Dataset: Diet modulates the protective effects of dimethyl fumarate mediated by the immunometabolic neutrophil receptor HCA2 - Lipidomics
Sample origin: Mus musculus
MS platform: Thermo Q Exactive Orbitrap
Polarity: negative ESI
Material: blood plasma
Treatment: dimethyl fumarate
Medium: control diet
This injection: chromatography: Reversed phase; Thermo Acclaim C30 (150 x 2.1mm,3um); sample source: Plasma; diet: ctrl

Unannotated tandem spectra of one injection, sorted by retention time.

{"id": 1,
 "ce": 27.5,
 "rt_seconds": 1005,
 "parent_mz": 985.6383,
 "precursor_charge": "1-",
 "peaks": [
  {"mz": 102.958, "intensity": 999},
  {"mz": 799.670, "intensity": 515},
  {"mz": 91.978, "intensity": 490},
  {"mz": 91.972, "intensity": 270},
  {"mz": 819.494, "intensity": 209},
  {"mz": 467.930, "intensity": 180},
  {"mz": 523.975, "intensity": 176},
  {"mz": 108.930, "intensity": 175},
  {"mz": 286.033, "intensity": 175},
  {"mz": 273.240, "intensity": 172},
  {"mz": 293.819, "intensity": 169}
]}

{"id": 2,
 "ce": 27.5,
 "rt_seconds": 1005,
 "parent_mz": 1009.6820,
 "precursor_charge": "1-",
 "peaks": [
  {"mz": 112.987, "intensity": 999},
  {"mz": 127.003, "intensity": 766},
  {"mz": 91.978, "intensity": 679},
  {"mz": 91.972, "intensity": 453},
  {"mz": 799.656, "intensity": 357},
  {"mz": 322.025, "intensity": 317},
  {"mz": 801.649, "intensity": 295},
  {"mz": 599.518, "intensity": 291},
  {"mz": 310.723, "intensity": 269},
  {"mz": 186.226, "intensity": 264},
  {"mz": 179.200, "intensity": 244},
  {"mz": 234.943, "intensity": 241}
]}

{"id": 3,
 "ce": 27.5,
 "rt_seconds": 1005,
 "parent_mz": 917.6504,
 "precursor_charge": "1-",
 "peaks": [
  {"mz": 102.958, "intensity": 999},
  {"mz": 91.977, "intensity": 408},
  {"mz": 799.671, "intensity": 229},
  {"mz": 267.882, "intensity": 153},
  {"mz": 559.076, "intensity": 135},
  {"mz": 308.055, "intensity": 130},
  {"mz": 500.427, "intensity": 130},
  {"mz": 447.502, "intensity": 119},
  {"mz": 387.660, "intensity": 115}
]}

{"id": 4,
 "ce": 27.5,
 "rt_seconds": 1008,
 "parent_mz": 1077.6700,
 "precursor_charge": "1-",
 "peaks": [
  {"mz": 112.987, "intensity": 999},
  {"mz": 127.003, "intensity": 518},
  {"mz": 91.972, "intensity": 427},
  {"mz": 91.978, "intensity": 319},
  {"mz": 982.549, "intensity": 196},
  {"mz": 588.143, "intensity": 192},
  {"mz": 738.841, "intensity": 181},
  {"mz": 734.709, "intensity": 174},
  {"mz": 650.114, "intensity": 173},
  {"mz": 125.951, "intensity": 169},
  {"mz": 531.997, "intensity": 167},
  {"mz": 101.050, "intensity": 150}
]}

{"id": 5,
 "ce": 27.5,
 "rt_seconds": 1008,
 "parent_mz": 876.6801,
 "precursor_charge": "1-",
 "peaks": [
  {"mz": 61.988, "intensity": 999},
  {"mz": 303.233, "intensity": 273},
  {"mz": 615.897, "intensity": 143},
  {"mz": 128.052, "intensity": 128},
  {"mz": 127.942, "intensity": 117},
  {"mz": 96.959, "intensity": 117}
]}

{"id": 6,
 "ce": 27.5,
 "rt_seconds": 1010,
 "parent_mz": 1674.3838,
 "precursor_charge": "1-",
 "peaks": [
  {"mz": 799.670, "intensity": 999},
  {"mz": 800.675, "intensity": 856},
  {"mz": 447.878, "intensity": 201},
  {"mz": 1000.103, "intensity": 182},
  {"mz": 168.043, "intensity": 182},
  {"mz": 1235.095, "intensity": 160},
  {"mz": 532.248, "intensity": 159},
  {"mz": 723.561, "intensity": 146},
  {"mz": 210.547, "intensity": 142},
  {"mz": 313.062, "intensity": 120},
  {"mz": 128.778, "intensity": 107},
  {"mz": 186.507, "intensity": 104},
  {"mz": 152.668, "intensity": 92},
  {"mz": 158.790, "intensity": 91}
]}

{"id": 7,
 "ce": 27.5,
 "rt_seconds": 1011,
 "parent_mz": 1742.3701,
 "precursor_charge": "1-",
 "peaks": [
  {"mz": 799.673, "intensity": 999},
  {"mz": 250.239, "intensity": 229},
  {"mz": 171.259, "intensity": 216},
  {"mz": 236.664, "intensity": 210},
  {"mz": 160.135, "intensity": 167},
  {"mz": 120.033, "intensity": 139}
]}

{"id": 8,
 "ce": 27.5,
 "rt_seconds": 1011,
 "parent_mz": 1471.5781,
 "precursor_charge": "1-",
 "peaks": [
  {"mz": 248.961, "intensity": 999},
  {"mz": 112.987, "intensity": 958},
  {"mz": 316.948, "intensity": 357},
  {"mz": 791.567, "intensity": 261},
  {"mz": 466.762, "intensity": 248},
  {"mz": 531.832, "intensity": 234},
  {"mz": 330.231, "intensity": 228},
  {"mz": 129.916, "intensity": 214}
]}

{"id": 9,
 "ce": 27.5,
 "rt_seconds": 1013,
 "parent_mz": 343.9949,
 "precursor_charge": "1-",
 "peaks": [
  {"mz": 300.004, "intensity": 999},
  {"mz": 91.974, "intensity": 567},
  {"mz": 170.273, "intensity": 466},
  {"mz": 79.795, "intensity": 406},
  {"mz": 71.235, "intensity": 404},
  {"mz": 119.511, "intensity": 402},
  {"mz": 63.667, "intensity": 381},
  {"mz": 119.773, "intensity": 363},
  {"mz": 93.774, "intensity": 342},
  {"mz": 69.511, "intensity": 342},
  {"mz": 71.137, "intensity": 340},
  {"mz": 67.393, "intensity": 334},
  {"mz": 55.356, "intensity": 333},
  {"mz": 74.907, "intensity": 332}
]}

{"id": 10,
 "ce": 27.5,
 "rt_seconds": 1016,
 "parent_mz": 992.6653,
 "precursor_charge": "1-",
 "peaks": [
  {"mz": 112.987, "intensity": 999},
  {"mz": 91.978, "intensity": 350},
  {"mz": 91.972, "intensity": 312},
  {"mz": 788.551, "intensity": 223},
  {"mz": 948.060, "intensity": 202},
  {"mz": 498.174, "intensity": 196},
  {"mz": 171.131, "intensity": 177},
  {"mz": 98.013, "intensity": 164},
  {"mz": 102.902, "intensity": 152}
]}

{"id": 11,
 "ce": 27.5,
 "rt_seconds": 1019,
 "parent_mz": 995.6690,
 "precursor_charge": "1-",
 "peaks": [
  {"mz": 112.987, "intensity": 999},
  {"mz": 799.671, "intensity": 153},
  {"mz": 91.978, "intensity": 125},
  {"mz": 91.972, "intensity": 80},
  {"mz": 824.566, "intensity": 48},
  {"mz": 180.974, "intensity": 47},
  {"mz": 195.799, "intensity": 45},
  {"mz": 636.642, "intensity": 44},
  {"mz": 574.946, "intensity": 41}
]}

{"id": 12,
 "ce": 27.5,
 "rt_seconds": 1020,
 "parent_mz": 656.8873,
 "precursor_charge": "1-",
 "peaks": [
  {"mz": 91.974, "intensity": 999},
  {"mz": 514.423, "intensity": 396},
  {"mz": 112.987, "intensity": 354},
  {"mz": 239.118, "intensity": 292},
  {"mz": 79.875, "intensity": 283},
  {"mz": 115.064, "intensity": 266}
]}
